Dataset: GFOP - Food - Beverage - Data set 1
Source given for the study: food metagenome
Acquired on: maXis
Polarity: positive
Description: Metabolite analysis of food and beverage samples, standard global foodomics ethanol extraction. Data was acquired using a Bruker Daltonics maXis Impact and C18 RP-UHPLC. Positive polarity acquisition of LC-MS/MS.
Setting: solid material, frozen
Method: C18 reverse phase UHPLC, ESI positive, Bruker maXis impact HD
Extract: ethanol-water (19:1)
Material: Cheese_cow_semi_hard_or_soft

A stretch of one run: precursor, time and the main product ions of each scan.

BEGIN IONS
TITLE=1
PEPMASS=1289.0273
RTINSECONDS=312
199.1077 6
227.1029 33
249.1267 8
296.1974 5
298.1773 5
326.1718 33
327.1777 5
342.1802 8
455.2657 13
472.2903 6
475.2219 100
476.2258 23
477.2239 7
555.3283 5
583.3245 56
584.3274 17
603.2825 8
638.3510 9
809.4183 6
887.9688 11
888.4700 9
888.9727 6
908.4843 5
1032.6116 10
1033.6162 6
1057.5399 24
1058.5435 14
1059.5433 6
END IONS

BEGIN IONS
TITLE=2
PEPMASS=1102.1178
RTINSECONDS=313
199.1079 7
227.1032 28
249.1267 9
298.1771 4
314.1847 4
326.1716 32
327.1744 8
342.1806 9
455.2666 13
472.2925 6
475.2220 100
476.2257 27
477.2195 9
583.3235 37
584.3270 14
603.2821 9
638.3521 5
650.3902 4
751.4346 12
752.4407 4
809.4131 5
908.4916 6
947.5522 4
1046.6241 12
1047.6348 5
1057.5413 37
1058.5402 24
1059.5347 8
END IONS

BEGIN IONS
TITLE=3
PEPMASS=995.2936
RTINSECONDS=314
136.0746 21
150.0583 18
169.1347 16
185.1632 17
197.1287 31
199.1067 26
213.1600 28
227.1023 75
249.1262 30
296.1972 29
308.1982 16
326.1701 55
342.1813 23
409.2445 24
455.2649 39
472.2916 17
475.2226 100
476.2258 22
537.3016 22
555.3293 16
583.3235 100
584.3281 31
620.3420 19
638.3505 44
639.3561 17
908.4913 23
944.5107 27
945.0100 24
END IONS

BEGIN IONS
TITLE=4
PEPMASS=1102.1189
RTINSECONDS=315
199.1080 6
227.1013 40
249.1274 10
326.1711 52
327.1759 6
342.1779 7
355.1598 7
455.2628 15
457.2651 13
472.2949 6
475.2227 100
476.2209 19
477.2220 8
555.3328 7
583.3220 50
584.3286 15
603.2840 11
604.2773 6
638.3545 8
650.3903 10
751.4376 18
810.4211 6
1032.5914 7
1046.6201 11
1047.6106 7
1057.5371 47
1058.5439 20
1059.5455 7
END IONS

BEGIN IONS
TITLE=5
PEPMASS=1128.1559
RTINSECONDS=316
136.0751 10
211.1434 10
233.1649 22
249.1606 10
258.1086 9
261.1598 61
292.1293 19
374.2447 56
375.2501 12
405.2130 12
421.1719 19
441.3078 37
442.3105 9
509.3109 10
534.2556 13
537.3077 17
665.3670 21
666.3618 9
794.4072 49
795.4146 19
898.5519 9
1012.5690 12
1013.0757 10
1069.1095 9
1069.6154 10
1094.6719 11
1103.6174 14
1128.1554 100
END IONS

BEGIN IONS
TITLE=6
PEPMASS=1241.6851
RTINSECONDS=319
231.1708 34
245.1132 87
441.3083 89
583.3242 66
649.3221 77
649.8243 45
722.8562 42
730.9538 87
731.4546 60
734.3749 76
734.8774 51
779.3970 44
779.8998 36
807.9086 77
808.4092 58
827.4307 42
864.4508 97
864.9534 79
865.4540 49
920.9920 69
921.4952 65
1094.6748 41
1131.0764 87
1131.5764 92
1132.0786 61
1151.6964 83
1152.6964 48
1241.6848 100
END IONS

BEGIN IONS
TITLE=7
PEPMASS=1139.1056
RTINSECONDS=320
120.0820 22
173.1275 36
187.1098 17
187.1415 18
201.1221 31
219.1345 18
226.1177 15
284.1596 17
302.1739 24
323.1722 46
382.2075 17
392.1923 66
393.1941 15
395.2265 19
410.2045 51
411.2074 16
463.2663 14
481.2794 14
491.2634 49
492.2584 12
509.2681 16
526.2672 24
543.3132 19
622.3539 16
640.3669 100
641.3688 38
673.3409 15
840.4821 18
END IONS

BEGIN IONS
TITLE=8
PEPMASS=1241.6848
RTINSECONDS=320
245.1137 100
421.1728 28
441.3082 60
475.2218 38
583.3242 75
584.3284 29
638.3478 26
649.3227 53
649.8237 29
722.8564 30
730.9523 46
731.4568 33
734.3742 39
734.8749 32
807.9086 39
808.4098 31
827.4290 39
864.4520 52
864.9512 43
865.4518 26
920.9879 35
921.4924 32
1131.0765 38
1131.5745 47
1132.0776 31
1151.6959 44
1152.6929 30
1241.6814 33
END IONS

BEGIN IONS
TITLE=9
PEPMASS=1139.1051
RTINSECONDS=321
120.0794 29
173.1273 34
201.1233 42
226.1207 16
231.1691 15
284.1590 13
295.1397 15
295.1776 14
302.1693 24
323.1703 57
367.2352 21
392.1931 62
393.1956 17
395.2260 25
410.2032 38
463.2676 13
491.2602 52
492.2659 17
509.2722 24
526.2750 28
543.3105 16
622.3569 19
640.3669 100
641.3704 36
673.3390 23
799.4145 16
840.4894 24
841.4823 18
END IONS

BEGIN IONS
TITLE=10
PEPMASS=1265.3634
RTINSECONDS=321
226.1183 5
245.1133 100
246.1178 10
296.1980 6
300.1956 6
308.1969 4
340.1604 7
342.1795 8
355.1628 6
373.1731 8
409.2460 5
453.2500 6
455.2632 14
472.2943 6
583.3239 59
584.3292 16
638.3466 13
707.3829 6
827.4294 39
828.4324 17
829.4323 5
933.5378 4
968.0226 7
968.5148 6
969.0201 5
1032.6089 18
1033.6069 9
1071.5891 7
END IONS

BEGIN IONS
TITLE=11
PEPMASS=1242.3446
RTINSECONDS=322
197.1278 10
199.1067 11
226.1217 11
227.1034 38
245.1145 22
249.1280 10
326.1720 37
340.1620 22
342.1803 17
409.2447 17
441.3100 11
455.2662 16
475.2223 100
476.2272 24
537.3023 12
583.3248 77
584.3282 26
638.3498 33
639.3597 14
818.4304 17
818.9323 14
864.4492 11
864.9538 10
1032.6106 30
1033.6078 15
1057.5391 34
1058.5389 20
1183.6172 13
END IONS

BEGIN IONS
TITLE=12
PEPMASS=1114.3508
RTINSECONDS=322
120.0815 17
201.1258 19
227.1034 47
249.1274 20
296.1953 15
326.1720 50
340.1606 30
342.1796 18
395.2632 16
412.2254 15
453.2479 18
455.2665 27
472.2936 14
475.2213 100
476.2274 21
537.2981 14
583.3231 77
584.3273 31
629.3260 15
638.3497 32
710.3832 17
728.3934 45
891.4548 30
892.4572 15
933.5385 17
1032.6089 21
1057.5404 34
1058.5363 16
END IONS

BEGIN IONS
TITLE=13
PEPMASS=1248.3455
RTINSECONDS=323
227.1022 35
298.1768 11
308.1982 9
326.1709 36
340.1601 21
342.1798 9
409.2454 11
453.2509 11
455.2667 16
475.2232 100
476.2269 31
537.3061 11
583.3239 70
584.3234 19
603.2745 10
638.3546 31
772.3980 13
818.4321 19
818.9338 14
819.4423 10
933.5351 10
1032.6030 23
1033.6125 13
1057.5408 33
1058.5361 19
1137.6040 11
1183.6250 16
1184.6113 11
END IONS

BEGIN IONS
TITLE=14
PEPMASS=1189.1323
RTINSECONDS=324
120.0802 21
173.1286 60
201.1236 66
212.1399 16
219.1336 48
284.1624 21
295.1423 15
295.1800 15
302.1708 44
323.1709 60
332.2152 22
392.1934 90
393.1966 20
395.2259 17
397.2455 26
410.2025 50
463.2661 18
481.2779 23
491.2604 58
492.2585 20
509.2714 32
526.2720 23
622.3550 31
673.3340 19
709.3857 17
840.4841 100
841.4832 31
842.4883 16
END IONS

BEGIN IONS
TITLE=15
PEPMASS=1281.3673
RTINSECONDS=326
227.1028 26
249.1262 7
308.1958 6
326.1707 27
340.1609 13
342.1846 6
395.2660 7
409.2437 9
455.2655 14
472.2922 7
475.2219 100
476.2246 23
477.2213 9
537.3013 9
583.3234 56
584.3269 19
603.2800 9
638.3509 22
639.3514 9
867.9654 9
868.4660 10
868.9651 6
871.4702 9
1032.6084 19
1033.6117 10
1057.5386 33
1058.5405 18
1059.5425 7
END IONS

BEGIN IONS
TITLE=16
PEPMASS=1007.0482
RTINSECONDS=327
150.0586 18
199.1067 23
201.1232 31
226.1187 20
227.1028 64
249.1266 30
296.1967 15
300.1921 56
326.1711 48
340.1616 49
342.1798 25
365.2173 16
453.2441 35
455.2633 31
463.2549 21
472.2929 17
475.2220 100
476.2250 28
583.3236 100
584.3268 29
609.3403 16
638.3508 35
707.3754 19
809.4201 18
908.4846 23
933.5377 23
968.0237 19
968.5214 23
END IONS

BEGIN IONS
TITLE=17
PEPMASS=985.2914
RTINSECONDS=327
150.0596 17
197.1278 16
199.1071 24
213.1603 16
226.1199 21
227.1027 77
249.1275 25
296.1973 16
326.1708 48
340.1612 58
342.1819 25
365.2161 18
376.2235 21
453.2462 36
455.2642 38
472.2944 18
475.2224 100
476.2256 24
583.3232 84
584.3256 28
609.3391 18
620.3447 26
638.3505 43
834.4727 18
908.4904 21
924.5070 24
925.0092 22
933.5390 26
END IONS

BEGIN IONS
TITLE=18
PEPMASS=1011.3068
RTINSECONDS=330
150.0577 18
173.1292 18
197.1297 18
199.1084 26
201.1234 53
226.1195 27
227.1036 89
249.1280 29
296.1952 28
300.1922 66
326.1733 63
340.1631 66
342.1787 26
365.2171 21
409.2463 18
425.2519 17
453.2461 37
455.2665 29
463.2558 25
475.2233 100
476.2254 32
583.3238 91
584.3295 39
609.3406 19
638.3489 38
639.3536 21
908.4902 18
933.5388 19
END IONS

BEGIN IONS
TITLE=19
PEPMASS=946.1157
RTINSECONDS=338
70.0660 10
86.0958 14
101.0700 10
120.0804 61
121.0843 9
129.1056 9
136.0767 24
169.1338 18
183.1504 16
187.1450 100
188.1474 10
197.1288 21
211.1452 14
215.1380 33
226.1167 16
231.1692 22
258.1078 10
278.1507 21
296.1593 19
354.2129 11
367.2334 14
377.2184 13
395.2256 13
510.7951 12
526.2702 12
615.8676 11
616.3718 16
921.5418 10
END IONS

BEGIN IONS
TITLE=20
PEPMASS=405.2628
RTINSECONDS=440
142.0591 3
283.2638 13
284.2682 3
293.1327 3
405.2614 100
END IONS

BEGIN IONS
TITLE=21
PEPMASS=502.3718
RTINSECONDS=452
89.0616 30
121.0647 89
133.0862 60
155.0652 28
163.1092 44
165.0907 71
177.1106 44
247.2050 100
291.2321 91
292.2295 39
359.2063 95
END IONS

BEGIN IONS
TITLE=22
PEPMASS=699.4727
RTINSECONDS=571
175.1356 5
265.2570 6
601.5247 6
603.5331 14
604.5453 8
605.5595 6
699.4771 100
END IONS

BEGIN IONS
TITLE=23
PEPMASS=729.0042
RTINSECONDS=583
564.3619 5
679.4680 6
727.4833 7
728.9990 100
END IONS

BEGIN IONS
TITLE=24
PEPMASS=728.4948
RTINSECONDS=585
175.1326 4
184.0759 4
389.2502 5
447.2901 7
505.3279 3
728.4960 100
END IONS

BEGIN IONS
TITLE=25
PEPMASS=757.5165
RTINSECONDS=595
175.1324 5
184.0735 26
389.2558 3
447.2950 6
505.3344 5
621.4262 3
755.4520 8
757.5203 100
END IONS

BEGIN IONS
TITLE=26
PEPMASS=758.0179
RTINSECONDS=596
175.1357 3
184.0730 39
186.1231 3
389.2549 5
447.2946 3
659.6006 5
679.4678 4
755.4541 4
756.5065 10
758.0175 100
END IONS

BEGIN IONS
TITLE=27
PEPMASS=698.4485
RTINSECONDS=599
577.5191 11
597.5026 6
599.4991 7
601.5172 8
603.5392 30
604.5331 10
675.4503 10
698.4518 100
END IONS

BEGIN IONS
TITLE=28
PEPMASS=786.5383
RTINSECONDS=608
117.0922 4
157.1038 2
175.1340 3
184.0741 53
389.2576 2
447.2908 4
505.3352 3
563.3862 3
621.4166 3
679.4667 2
680.4667 2
737.5032 2
786.5386 100
END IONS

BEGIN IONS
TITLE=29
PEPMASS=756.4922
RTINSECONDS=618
184.0749 18
533.3282 4
591.3773 4
707.4556 3
733.4856 4
733.9985 3
734.4900 3
756.4954 100
END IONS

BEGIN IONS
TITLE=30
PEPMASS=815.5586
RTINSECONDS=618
117.0902 2
125.0011 2
157.1042 3
175.1322 2
184.0739 100
185.0768 6
186.1234 1
233.1718 2
331.2177 2
337.1031 1
447.2927 3
563.3782 3
621.4202 3
679.4572 2
795.5461 2
796.5423 1
815.5605 63
END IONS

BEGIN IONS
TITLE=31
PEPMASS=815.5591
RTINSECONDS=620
157.1142 1
175.1362 2
184.0734 100
185.0774 6
186.1228 2
215.1555 1
244.1696 1
313.2014 1
371.2398 1
389.2504 2
447.2998 5
505.3309 3
563.3791 3
564.3772 1
621.4178 3
622.4252 1
679.4599 2
815.5591 84
END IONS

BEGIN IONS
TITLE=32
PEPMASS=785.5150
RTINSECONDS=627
87.0460 4
184.0747 34
203.1252 3
261.1722 3
417.2491 5
475.2946 4
591.3746 3
649.4133 2
763.0198 4
765.4995 4
785.5148 100
END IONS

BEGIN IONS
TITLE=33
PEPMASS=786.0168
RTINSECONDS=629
87.0461 6
184.0730 35
190.8970 5
229.1411 4
417.2439 6
475.2901 4
533.3239 5
591.3658 4
763.0189 5
786.0165 100
END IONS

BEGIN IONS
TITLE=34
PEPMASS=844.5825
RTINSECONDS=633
117.0910 3
157.1233 2
175.1355 2
184.0706 4
186.1221 3
331.2138 2
389.2491 2
447.2947 5
505.3310 4
563.3777 4
564.3809 2
621.4238 5
679.4696 4
737.4752 2
737.5098 3
795.5383 2
844.5828 100
END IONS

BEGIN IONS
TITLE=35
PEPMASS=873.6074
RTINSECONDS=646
115.0725 3
117.0928 5
157.1070 2
175.1345 4
184.0737 28
185.0721 3
186.1222 4
233.1768 3
255.1550 3
331.2086 2
389.2518 4
447.2937 4
505.3352 5
563.3665 2
575.5051 3
621.4158 6
622.4291 4
679.4691 3
737.4936 2
795.5493 4
796.5308 2
853.5922 2
870.6998 5
871.6966 3
873.6002 100
END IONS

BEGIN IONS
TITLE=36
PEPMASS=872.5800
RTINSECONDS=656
87.0442 9
157.1237 4
184.0747 16
200.1212 6
203.1307 2
261.1700 2
319.2133 2
341.1933 2
359.2039 3
417.2463 6
475.2896 7
531.3150 3
533.3338 4
534.3506 2
591.3725 6
649.4190 6
650.4222 3
707.4538 5
708.4600 2
765.4930 3
823.5430 5
824.5391 3
849.5626 3
850.0645 2
870.0989 5
870.6088 3
870.7003 4
872.5755 100
END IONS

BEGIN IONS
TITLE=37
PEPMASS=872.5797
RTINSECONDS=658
87.0458 3
157.1243 7
184.0755 14
200.1207 8
229.1429 4
261.1608 3
475.2898 10
533.3320 5
534.3361 3
591.3740 5
649.4188 4
650.4250 3
707.4575 6
765.4950 4
766.5059 3
823.5432 4
870.5991 4
870.7086 3
872.5747 100
END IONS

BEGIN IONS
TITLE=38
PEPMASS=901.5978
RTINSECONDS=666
87.0437 3
99.0801 2
157.1211 3
175.1325 4
200.1235 3
258.1668 2
345.2211 2
359.2034 2
417.2481 5
475.2868 4
533.3312 5
573.4917 2
575.5012 4
591.3704 5
601.5203 2
649.4136 4
650.4323 2
707.4646 3
708.4609 2
765.5075 3
766.5004 2
823.5328 3
824.5453 2
879.6042 2
881.5681 2
899.1259 4
899.6215 4
901.5992 100
END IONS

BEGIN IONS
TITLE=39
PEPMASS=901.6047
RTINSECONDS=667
87.0453 4
99.0807 3
157.1259 2
200.1230 3
417.2464 5
475.2886 6
533.3317 5
573.4897 2
575.5021 4
591.3699 5
601.5212 2
649.4182 5
707.4583 6
708.4659 2
765.5019 5
766.5012 2
823.5342 6
824.5345 3
878.5937 2
879.5892 2
881.5777 2
899.1154 4
899.6125 5
901.5976 100
END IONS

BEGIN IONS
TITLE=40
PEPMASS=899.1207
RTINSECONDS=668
87.0442 85
117.0904 35
157.1243 44
175.1338 27
200.1248 100
319.2101 41
341.1957 27
417.2467 75
475.2857 35
533.3341 78
534.3377 29
575.5079 30
591.3683 73
592.3752 35
649.4156 84
650.4166 29
707.4542 39
708.4523 26
765.4981 68
823.5463 48
824.5600 31
881.5743 28
899.1190 38
END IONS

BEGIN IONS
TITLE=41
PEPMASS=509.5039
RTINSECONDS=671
226.2183 16
253.2640 16
254.2475 92
255.2520 25
271.2734 13
281.2939 17
282.2795 100
283.2839 21
299.2997 12
310.3091 13
507.3304 41
509.5097 5
END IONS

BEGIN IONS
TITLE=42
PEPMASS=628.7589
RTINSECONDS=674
117.0929 3
380.2437 3
389.2535 7
409.2591 3
447.2935 4
496.3275 3
505.3326 4
563.3776 4
628.7596 100
END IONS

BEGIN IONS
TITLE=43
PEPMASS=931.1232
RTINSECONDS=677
87.0431 2
99.0818 3
117.0896 2
157.1244 3
200.1250 4
264.1855 2
417.2473 5
475.2847 6
476.2910 2
533.3281 4
534.3285 2
575.5165 2
576.5146 3
591.3706 2
592.3787 2
601.5214 2
602.5312 2
649.4087 4
707.4517 5
708.4537 3
765.5034 5
823.5406 3
824.5372 3
882.5828 2
928.1369 2
928.6364 3
929.1475 4
931.1223 100
END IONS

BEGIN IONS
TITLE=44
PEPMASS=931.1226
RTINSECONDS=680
87.0443 4
99.0816 3
157.1219 2
203.1278 3
261.1702 2
417.2505 3
475.2811 4
533.3378 2
573.4973 4
575.5046 4
591.3749 6
601.5120 3
649.4132 4
707.4597 4
708.4539 3
765.4931 2
823.5212 3
928.6484 4
931.1210 100
END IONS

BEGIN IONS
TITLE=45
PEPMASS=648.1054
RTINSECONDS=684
447.2962 4
467.8050 4
563.3734 6
621.4172 4
648.1068 100
END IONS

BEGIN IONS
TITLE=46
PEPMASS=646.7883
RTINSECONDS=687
380.2519 58
389.2562 88
438.2845 60
447.2867 94
496.3434 55
563.3741 59
621.4167 100
END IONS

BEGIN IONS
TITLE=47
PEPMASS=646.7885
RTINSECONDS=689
313.1985 62
380.2467 68
389.2518 68
438.2944 97
447.2946 69
467.3183 98
505.3328 100
563.3833 73
621.4124 93
632.0916 92
632.4276 62
END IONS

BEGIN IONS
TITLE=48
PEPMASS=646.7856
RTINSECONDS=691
351.2200 72
371.2410 56
380.2520 60
389.2540 78
438.2929 100
510.3235 62
632.0916 68
END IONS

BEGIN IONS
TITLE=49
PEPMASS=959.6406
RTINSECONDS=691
87.0459 3
99.0782 6
175.1371 6
200.1226 7
203.1294 4
475.2891 3
533.3337 4
591.3719 5
649.4200 4
707.4488 7
765.4990 6
823.5424 5
881.5930 3
939.6135 3
957.6731 5
959.6407 100
END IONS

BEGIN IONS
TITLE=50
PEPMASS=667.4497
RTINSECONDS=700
351.2285 4
371.2439 3
380.2426 2
423.2643 2
438.2784 3
447.2838 2
467.3161 2
475.2749 3
496.3343 4
505.3378 3
533.3384 3
539.3530 2
554.3607 2
568.3688 3
591.3668 3
646.4205 3
651.4214 2
651.7701 3
667.4510 100
END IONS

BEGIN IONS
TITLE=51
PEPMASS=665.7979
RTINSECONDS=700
186.1264 59
365.2216 52
389.2520 60
438.7864 42
447.2953 76
505.3285 48
533.3267 67
539.3545 66
554.3846 42
563.3774 72
651.4279 99
651.7667 48
652.1184 100
663.4598 54
END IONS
